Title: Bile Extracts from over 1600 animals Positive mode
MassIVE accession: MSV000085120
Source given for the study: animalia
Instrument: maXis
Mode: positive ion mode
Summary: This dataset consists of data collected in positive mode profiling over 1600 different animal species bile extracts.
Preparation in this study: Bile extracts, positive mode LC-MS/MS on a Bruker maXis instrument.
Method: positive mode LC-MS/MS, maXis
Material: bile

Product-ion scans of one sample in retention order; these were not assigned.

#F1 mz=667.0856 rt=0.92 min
M/Z,Rel. Int.
206.048,108
228.020,40
393.976,37
475.994,35
477.962,32
540.009,62
557.991,31
622.032,999
623.029,117

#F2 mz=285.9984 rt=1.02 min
M/Z,Rel. Int.
121.029,36
132.044,83
160.037,70
177.040,119
178.012,67
178.048,999
179.054,107
188.036,31
205.042,86
206.039,224
207.042,47

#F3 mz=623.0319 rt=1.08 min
M/Z,Rel. Int.
289.942,64
331.952,136
351.958,106
353.955,69
393.969,225
413.977,145
415.971,162
455.989,211
475.994,217
477.987,397
540.004,999
541.009,144
558.019,318
623.033,969

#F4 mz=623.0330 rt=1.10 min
M/Z,Rel. Int.
289.944,88
331.956,146
351.960,91
393.969,262
413.977,172
415.974,152
455.990,191
457.984,103
475.997,226
477.988,429
540.005,999
541.008,108
558.016,343
623.034,896

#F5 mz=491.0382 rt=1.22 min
M/Z,Rel. Int.
178.050,301
188.038,37
206.044,999
207.049,105

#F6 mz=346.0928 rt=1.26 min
M/Z,Rel. Int.
119.081,128
126.021,89
147.079,713
175.075,999
176.078,164
178.048,91
178.095,66
203.066,273
204.082,60
206.046,61
250.985,63
254.036,88
280.010,94
300.085,183

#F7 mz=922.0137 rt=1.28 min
M/Z,Rel. Int.
178.053,95
206.042,207
207.041,51
228.024,277
307.985,64
329.889,52
352.040,44
430.065,67
449.029,50
922.020,999

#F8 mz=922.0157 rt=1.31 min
M/Z,Rel. Int.
160.033,45
206.047,175
207.045,106
228.023,180
229.025,52
293.127,45
329.963,53
433.053,70
450.033,45
565.980,45
789.995,62
922.016,999

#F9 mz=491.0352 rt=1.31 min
M/Z,Rel. Int.
160.043,33
178.048,358
179.051,42
206.045,999
207.051,101

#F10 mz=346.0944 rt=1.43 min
M/Z,Rel. Int.
119.083,116
120.081,44
126.019,52
147.036,51
147.079,999
148.081,91
149.081,31
175.075,672
176.074,127
203.070,157
226.189,33
300.084,167
301.081,33
327.068,38

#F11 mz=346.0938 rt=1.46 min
M/Z,Rel. Int.
115.056,37
119.085,247
120.085,45
126.020,125
147.080,999
148.080,127
163.075,78
175.076,905
176.081,131
203.067,190
204.072,64
280.004,51
300.085,187
302.091,39

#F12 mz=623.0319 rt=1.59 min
M/Z,Rel. Int.
287.945,67
289.935,69
331.954,111
351.960,111
393.969,231
413.976,128
415.972,155
455.986,214
475.995,260
477.986,387
540.005,999
541.006,110
558.017,329
623.031,933
